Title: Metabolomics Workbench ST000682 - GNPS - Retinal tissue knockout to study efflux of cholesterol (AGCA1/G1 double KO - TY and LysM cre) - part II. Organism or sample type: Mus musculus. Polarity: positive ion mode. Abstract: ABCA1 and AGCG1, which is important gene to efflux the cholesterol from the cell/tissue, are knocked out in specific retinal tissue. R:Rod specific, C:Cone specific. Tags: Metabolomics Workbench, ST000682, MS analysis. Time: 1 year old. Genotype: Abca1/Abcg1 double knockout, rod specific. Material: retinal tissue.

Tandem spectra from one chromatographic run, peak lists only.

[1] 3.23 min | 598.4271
m/z          I(rel)
219.175      1.00
220.179      0.75
471.258      0.06
523.398      0.03
525.320      0.02
540.428      0.03
545.385      0.33
581.378      0.12

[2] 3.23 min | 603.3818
m/z          I(rel)
166.022      0.06
203.145      0.03
204.146      0.03
219.175      1.00
220.179      0.75
384.192      0.03
385.195      0.04
545.385      0.11
581.382      0.07
598.408      0.72

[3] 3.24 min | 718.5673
m/z          I(rel)
219.176      0.05
220.178      0.03
301.142      0.10
329.246      0.08
341.239      0.15
359.240      0.03
545.387      0.03
598.403      0.15
603.363      1.00
607.391      0.13
607.436      0.03
607.501      0.11
718.567      0.06

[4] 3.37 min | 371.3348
m/z          I(rel)
57.072       0.05
59.062       0.55
71.087       0.05
88.113       0.10
101.061      0.07
111.046      0.13
129.055      0.57
147.065      0.51
149.023      0.55
150.027      0.77
151.029      1.00
205.086      0.07
206.089      0.11
207.092      0.28
210.085      0.03
239.158      0.02
241.180      0.24
259.190      0.30
264.173      0.03
281.102      0.03
281.164      0.40
281.199      0.05
281.232      0.04
311.297      0.03
312.288      0.02
312.305      0.02
330.248      0.02
354.310      0.03
354.339      0.04
355.218      0.02

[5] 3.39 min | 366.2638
m/z          I(rel)
88.113       1.00
149.024      0.08
279.100      0.02
284.297      0.24
301.141      0.98
366.261      0.07

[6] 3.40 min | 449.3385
m/z          I(rel)
59.063       0.48
149.023      0.05
301.141      0.06
391.289      0.07
413.267      1.00
449.333      0.23

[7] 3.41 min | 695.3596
m/z          I(rel)
59.063       0.11
581.266      0.08
637.314      1.00
654.332      0.15
659.294      0.53
695.366      0.90

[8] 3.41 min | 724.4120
m/z          I(rel)
88.113       0.09
393.090      0.02
580.536      0.04
581.255      0.05
637.313      0.74
654.336      0.11
659.291      0.40
695.370      1.00

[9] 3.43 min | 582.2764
m/z          I(rel)
215.145      0.03
223.052      0.08
279.113      0.04
279.124      0.02
368.302      0.02
385.190      0.02
385.334      0.50
403.193      0.03
403.221      0.04
403.340      0.13
403.382      0.04
453.125      0.09
509.187      0.22
565.244      1.00
582.274      0.15

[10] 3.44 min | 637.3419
m/z          I(rel)
215.139      0.02
223.052      0.07
279.111      0.07
353.190      0.03
385.335      0.22
403.345      0.07
453.124      0.08
509.187      0.30
565.248      1.00
581.244      0.06
581.272      0.04
582.276      0.16
582.456      0.02

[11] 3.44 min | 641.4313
m/z          I(rel)
219.173      0.26
223.055      0.02
279.112      0.02
301.138      0.04
353.187      0.03
363.251      0.02
385.302      0.02
385.334      0.10
403.337      0.03
453.117      0.06
509.188      0.13
525.188      0.03
565.250      0.48
581.251      0.15
582.282      0.05
582.480      0.03
637.321      1.00
637.401      0.04
637.451      0.03
637.522      0.03

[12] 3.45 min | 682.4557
m/z          I(rel)
59.063       0.05
119.082      0.02
219.174      0.42
301.139      0.03
301.156      0.03
353.195      0.03
363.256      0.07
385.328      0.04
385.353      0.04
403.331      0.04
403.353      0.03
453.118      0.02
509.184      0.12
525.186      0.04
531.277      0.04
565.254      0.56
581.242      0.05
581.273      0.09
581.300      0.05
582.264      0.05
609.294      0.02
637.315      1.00
637.447      0.05
637.522      0.06
641.321      0.02
641.444      0.35
641.519      0.05
641.550      0.06
641.620      0.03
665.334      0.06

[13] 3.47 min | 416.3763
m/z          I(rel)
57.072       0.04
59.066       0.18
88.117       0.05
119.080      0.14
120.088      0.06
120.100      0.04
129.052      0.08
149.021      0.52
149.032      0.28
159.112      0.07
174.151      0.15
175.015      0.09
205.091      0.11
251.045      0.22
283.255      0.12
283.285      0.06
309.143      0.06
309.211      0.09
309.240      0.09
313.135      0.13
313.152      0.29
313.207      0.09
328.288      0.22
333.273      0.06
346.305      0.13
363.245      0.41
363.282      0.16
363.302      0.10
363.318      0.20
382.246      0.37
382.297      1.00
399.351      0.34
416.380      0.39

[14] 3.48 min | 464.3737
m/z          I(rel)
74.098       0.79
149.025      0.12
171.131      0.06
205.087      0.12
221.226      0.06
283.267      0.13
309.230      0.08
309.325      0.06
313.145      0.12
313.165      0.06
313.205      0.06
313.233      0.11
313.285      0.06
363.242      0.06
363.267      0.27
363.310      0.08
363.339      0.06
382.193      0.08
382.247      0.06
382.302      0.52
382.381      0.08
399.289      0.04
399.333      0.22
399.359      0.21
416.268      0.09
416.287      0.10
416.347      0.11
416.372      0.56
429.088      0.07
429.240      1.00
429.266      0.04
429.289      0.11
429.318      0.16
429.339      0.07
429.400      0.30
464.374      0.27

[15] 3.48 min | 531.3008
m/z          I(rel)
59.063       0.03
115.052      0.04
117.069      0.03
119.086      1.00
133.064      0.23
135.082      0.03
149.024      0.04
205.090      0.03
243.104      0.03
251.030      0.05
251.050      0.08
263.135      0.06
279.128      0.04
307.129      0.06
363.171      0.17
363.235      0.05
364.366      0.03
382.257      0.03
382.317      0.04
397.208      0.05
399.367      0.03
411.177      0.06
416.229      0.04
416.376      0.13
419.232      0.04
429.241      0.19
429.303      0.04
429.324      0.09
429.381      0.04
464.379      0.14
475.299      0.12
492.338      0.08
492.356      0.04
492.383      0.05
492.410      0.11
492.435      0.06

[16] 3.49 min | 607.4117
m/z          I(rel)
59.063       0.19
119.086      0.10
133.064      0.19
235.146      0.08
251.045      0.03
263.125      0.06
283.281      0.04
307.110      0.08
313.139      0.06
363.171      0.10
363.236      0.03
363.292      0.04
381.336      0.04
382.305      0.10
397.202      0.14
399.341      0.05
411.173      0.05
411.321      0.03
416.275      0.11
416.353      0.06
416.378      0.07
419.241      0.11
429.234      0.17
429.320      0.04
429.383      0.03
447.107      0.03
464.157      0.04
464.374      0.17
475.283      0.03
475.303      0.19
492.322      0.05
492.390      0.10
492.414      0.13
531.280      1.00
531.433      0.06
607.410      0.83

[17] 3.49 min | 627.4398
m/z          I(rel)
59.064       0.10
235.145      0.04
263.119      0.02
301.144      0.06
307.103      0.05
329.174      0.02
349.326      0.04
363.173      0.10
363.243      0.02
391.310      0.03
411.187      0.04
413.278      0.03
416.269      0.04
416.374      0.03
419.234      0.06
429.095      0.03
429.235      0.04
429.252      0.07
429.314      0.03
429.366      0.03
464.363      0.03
464.383      0.10
475.299      0.10
475.329      0.02
492.336      0.06
492.361      0.03
492.408      0.12
531.278      0.48
531.350      0.03
531.406      0.03
607.278      0.06
607.413      1.00
607.511      0.06
627.442      0.19

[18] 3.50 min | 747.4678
m/z          I(rel)
279.168      0.04
294.110      0.04
301.150      0.09
349.290      0.03
382.305      0.06
413.272      0.05
419.235      0.05
429.244      0.10
464.364      0.05
464.388      0.05
475.292      0.04
475.308      0.04
492.261      0.08
492.329      0.09
492.416      0.05
506.190      0.19
531.275      0.48
531.306      0.05
562.260      0.14
600.324      0.04
607.277      0.06
607.414      1.00
607.470      0.04
618.306      0.07
618.332      0.26
627.277      0.06
627.326      0.06
627.361      0.09
627.395      0.06
627.427      0.26
627.453      0.23
627.507      0.17
627.549      0.06
674.387      0.18
730.459      0.07
747.462      0.08

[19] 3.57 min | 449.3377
m/z          I(rel)
59.063       1.00
298.312      0.12
359.371      0.03
366.263      0.03
449.340      0.31

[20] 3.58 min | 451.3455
m/z          I(rel)
59.063       0.24
60.066       0.03
60.084       0.02
279.094      0.02
298.311      0.25
359.379      0.03
366.259      0.05
371.315      0.06
449.238      0.03
449.341      1.00
451.350      0.16

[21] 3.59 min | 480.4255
m/z          I(rel)
88.114       0.09
89.118       0.05
167.995      0.06
298.311      0.05
366.259      0.02
449.337      0.29
451.330      0.04
451.354      0.03
463.408      0.07
478.392      1.00
480.427      0.11

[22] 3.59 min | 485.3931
m/z          I(rel)
59.063       0.04
167.994      0.08
298.313      0.03
449.334      0.24
451.358      0.09
461.269      0.02
463.405      0.10
478.297      0.02
478.392      1.00
480.259      0.07
480.398      0.15
480.430      0.07
480.456      0.04
485.397      0.06

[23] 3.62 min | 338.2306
m/z          I(rel)
59.063       0.76
60.067       0.13
60.084       0.14
87.049       0.03
101.061      0.08
149.023      1.00
149.097      0.03
153.124      0.03
167.039      0.06
175.125      0.02
209.076      0.04
209.100      0.02
215.027      0.03
233.027      0.04
239.226      0.02
251.050      0.05
256.259      0.04
256.273      0.05
279.086      0.07
295.263      0.05
310.310      0.04
319.307      0.03
321.190      0.07
327.063      0.04
327.077      0.22
327.287      0.03
338.228      0.10

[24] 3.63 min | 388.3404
m/z          I(rel)
57.072       0.05
71.087       0.05
101.058      0.05
111.046      0.05
129.055      0.35
133.093      0.02
147.065      0.22
171.115      0.03
227.188      0.03
241.180      0.09
249.253      0.02
256.274      0.03
259.191      0.13
259.204      0.02
267.269      0.19
279.093      0.02
285.280      0.09
301.141      0.29
327.079      0.09
327.297      0.06
337.219      0.07
337.250      0.03
338.218      0.07
338.301      0.04
341.307      0.93
358.184      0.03
359.316      0.55
359.359      0.03
371.242      0.03
371.318      0.42
376.325      0.09
376.343      0.10
383.215      0.03
383.241      0.04
383.273      0.04
383.335      1.00

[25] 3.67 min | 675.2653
m/z          I(rel)
407.143      0.06
541.157      0.11
597.220      0.31
653.285      1.00
670.312      0.16
675.266      0.96

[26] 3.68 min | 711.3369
m/z          I(rel)
59.063       0.10
407.144      0.03
597.221      0.02
653.283      0.11
670.310      0.02
675.265      0.56
675.445      0.01
711.337      1.00

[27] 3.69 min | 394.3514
m/z          I(rel)
58.075       0.02
59.072       0.03
71.085       0.03
149.024      0.17
150.026      0.19
151.031      0.15
152.030      0.10
158.101      0.03
169.036      0.02
195.121      0.14
256.261      0.15
256.270      0.06
295.177      0.10
312.202      0.03
312.250      0.06
312.271      0.08
312.326      1.00
312.362      0.03
394.351      0.04

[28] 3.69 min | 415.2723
m/z          I(rel)
59.063       0.10
88.118       0.02
119.087      0.34
133.085      0.06
143.042      0.04
149.024      0.26
150.026      0.25
151.029      0.44
152.031      0.08
167.033      0.03
168.036      0.09
169.039      0.08
195.112      0.03
195.122      0.08
195.136      0.04
256.267      0.22
295.212      0.08
303.145      0.12
312.152      0.04
312.186      0.03
312.232      0.04
312.261      0.07
312.288      0.05
312.325      0.90
312.372      0.07
377.329      0.14
394.208      0.18
394.302      0.41
394.344      0.06
394.368      0.09
394.389      0.03
415.269      1.00

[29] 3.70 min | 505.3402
m/z          I(rel)
59.063       0.37
115.086      0.05
133.064      0.09
133.083      0.05
134.069      0.05
149.024      0.14
150.026      0.07
251.049      0.20
256.266      0.07
301.135      0.06
307.114      0.17
312.195      0.09
312.326      0.77
312.352      0.12
363.170      0.54
377.328      0.13
394.295      0.21
394.325      0.14
415.200      0.06
415.215      0.12
415.271      1.00
415.315      0.10
415.362      0.06
419.232      0.08
419.257      0.13
429.238      0.73
429.323      0.20
429.369      0.13
475.294      0.36
475.319      0.17
488.335      0.05
492.311      0.08
492.335      0.08
492.358      0.18
492.413      0.83
505.347      0.65

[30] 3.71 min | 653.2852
m/z          I(rel)
251.047      0.02
312.330      0.07
329.093      0.02
329.100      0.02
352.999      0.02
363.173      0.05
394.308      0.03
394.343      0.01
409.063      0.03
415.274      0.15
415.374      0.02
419.232      0.01
429.240      0.09
429.267      0.02
429.308      0.02
470.358      0.03
475.295      0.06
488.398      0.02
492.337      0.03
492.363      0.01
492.404      0.08
505.285      0.02
505.342      0.18
505.393      0.03
505.422      0.03
523.194      0.02
524.190      0.02
524.216      0.01
541.158      0.12
541.198      0.01
580.259      0.05
580.282      0.04
597.224      0.26
635.358      0.02
636.330      0.45
653.287      1.00

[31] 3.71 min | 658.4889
m/z          I(rel)
177.091      0.15
312.328      0.03
329.096      0.05
394.294      0.02
409.060      0.04
415.273      0.07
429.232      0.03
459.258      0.02
492.396      0.02
505.351      0.09
505.401      0.03
505.427      0.04
524.204      0.04
541.157      0.14
580.270      0.09
597.223      0.33
636.332      0.48
653.286      1.00
653.372      0.06
653.453      0.09
658.491      0.39

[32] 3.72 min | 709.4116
m/z          I(rel)
59.063       0.04
177.091      0.21
312.332      0.04
415.273      0.03
415.287      0.02
429.234      0.03
429.250      0.03
459.249      0.02
459.270      0.03
475.302      0.02
485.099      0.04
492.408      0.08
505.334      0.06
505.367      0.03
505.403      0.04
524.201      0.04
524.222      0.02
541.162      0.08
541.186      0.05
580.262      0.09
597.221      0.30
636.333      0.45
636.383      0.02
653.286      1.00
653.386      0.06
653.466      0.04
658.312      0.58
658.493      0.77
709.421      0.38

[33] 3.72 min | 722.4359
m/z          I(rel)
88.113       0.06
177.092      0.07
247.208      0.02
392.291      0.02
394.284      0.03
413.261      0.04
413.284      0.03
415.270      0.03
429.253      0.02
459.254      0.05
475.302      0.03
505.353      0.05
505.384      0.05
523.187      0.03
541.178      0.05
580.271      0.05
597.215      0.20
597.249      0.06
623.457      0.03
636.333      0.36
651.363      0.03
653.287      1.00
653.379      0.04
653.455      0.09
653.499      0.05
658.311      0.54
658.492      0.53
658.529      0.12
658.573      0.03
705.477      0.04
709.299      0.03
709.417      0.73
709.483      0.02
709.497      0.03
709.527      0.07
722.439      0.45

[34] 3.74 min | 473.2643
m/z          I(rel)
59.063       0.82
143.083      0.10
145.103      0.13
147.067      0.13
147.119      0.07
157.099      0.05
161.131      0.06
163.076      0.25
169.096      0.05
175.110      0.04
175.153      0.04
201.137      0.03
211.154      0.04
215.181      0.04
225.218      0.06
237.165      0.04
241.186      0.17
259.197      0.13
301.140      0.10
321.284      0.06
343.147      0.20
343.256      0.06
343.270      0.06
354.326      0.04
354.362      0.09
360.288      0.67
360.321      0.13
360.368      0.05
371.158      0.17
371.206      0.36
371.244      0.09
371.321      0.70
413.260      0.04
413.285      0.05
414.268      0.04
473.270      1.00

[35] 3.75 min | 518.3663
m/z          I(rel)
159.064      1.00
163.077      0.15
171.110      0.07
189.120      0.04
223.143      0.04
245.140      0.10
259.190      0.05
259.204      0.05
265.252      0.10
301.141      0.09
311.242      0.05
313.272      0.11
343.258      0.13
354.339      0.06
360.292      0.37
360.318      0.12
371.189      0.09
371.208      0.15
371.313      0.26
371.372      0.07
381.302      0.54
413.255      0.05
413.267      0.18
414.281      0.11
419.355      0.10
441.320      0.11
458.314      0.05
473.248      0.39
473.275      0.75
473.343      0.20
473.368      0.15
473.389      0.11
473.431      0.09
483.370      0.32
501.336      0.06
518.366      0.28

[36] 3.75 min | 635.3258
m/z          I(rel)
159.066      0.46
163.110      0.05
219.173      0.16
223.048      0.07
245.132      0.06
259.189      0.06
265.258      0.08
301.138      0.09
313.267      0.10
360.200      0.05
360.297      0.21
371.177      0.12
371.216      0.06
371.328      0.05
381.301      0.64
441.319      0.23
458.282      0.05
467.132      0.06
473.226      0.07
473.268      0.64
473.325      0.06
473.365      0.10
473.408      0.15
483.356      0.12
483.382      0.19
501.342      0.05
518.266      0.05
518.303      0.06
518.326      0.05
518.374      0.40
518.411      0.22
518.445      0.07
523.199      0.14
579.262      0.23
618.443      0.07
635.326      1.00

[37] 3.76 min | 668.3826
m/z          I(rel)
159.065      0.07
219.181      0.08
279.114      0.04
313.271      0.05
353.194      0.07
354.362      0.04
360.299      0.10
371.306      0.07
381.302      0.29
413.274      0.05
441.322      0.10
467.154      0.04
473.244      0.04
473.275      0.26
473.337      0.07
473.367      0.03
473.439      0.06
483.357      0.07
501.347      0.04
518.242      0.03
518.375      0.30
518.423      0.17
523.202      0.15
523.225      0.04
579.256      0.11
579.280      0.12
595.286      0.06
618.423      0.07
635.328      1.00
635.389      0.07
635.411      0.03
635.433      0.10
635.462      0.17
635.491      0.05
651.355      0.98
668.386      0.24

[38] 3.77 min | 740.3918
m/z          I(rel)
301.142      0.30
413.267      1.00
635.332      0.05
651.362      0.11
691.423      0.23

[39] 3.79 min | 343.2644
m/z          I(rel)
59.059       0.04
81.076       0.03
88.110       0.06
91.056       0.03
149.022      1.00
163.068      0.04
163.083      0.07
191.072      0.03
209.075      0.04
223.150      0.04
279.168      0.04
301.140      0.03
302.138      0.13
302.161      0.04
307.203      0.04
307.221      0.04
324.203      0.07
324.215      0.11
324.241      0.13
324.330      0.56
335.127      0.71
335.215      0.12
335.249      0.09
343.266      0.18

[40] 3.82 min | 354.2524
m/z          I(rel)
59.051       0.14
74.099       0.05
103.078      0.06
117.096      0.14
135.115      0.17
137.128      0.05
139.118      0.04
149.138      0.05
151.101      0.05
151.146      0.05
156.138      0.17
162.128      0.06
163.145      0.07
165.141      0.04
175.121      0.04
175.131      0.15
203.183      0.05
212.204      0.05
219.205      0.07
254.155      0.09
279.088      0.23
301.288      0.06
302.287      0.08
319.299      0.93
320.301      0.16
336.129      0.23
336.163      0.08
336.324      1.00
337.109      0.06
337.187      0.12
337.212      0.34
337.228      0.17
337.246      0.17
337.330      0.79
337.360      0.04
354.257      0.22
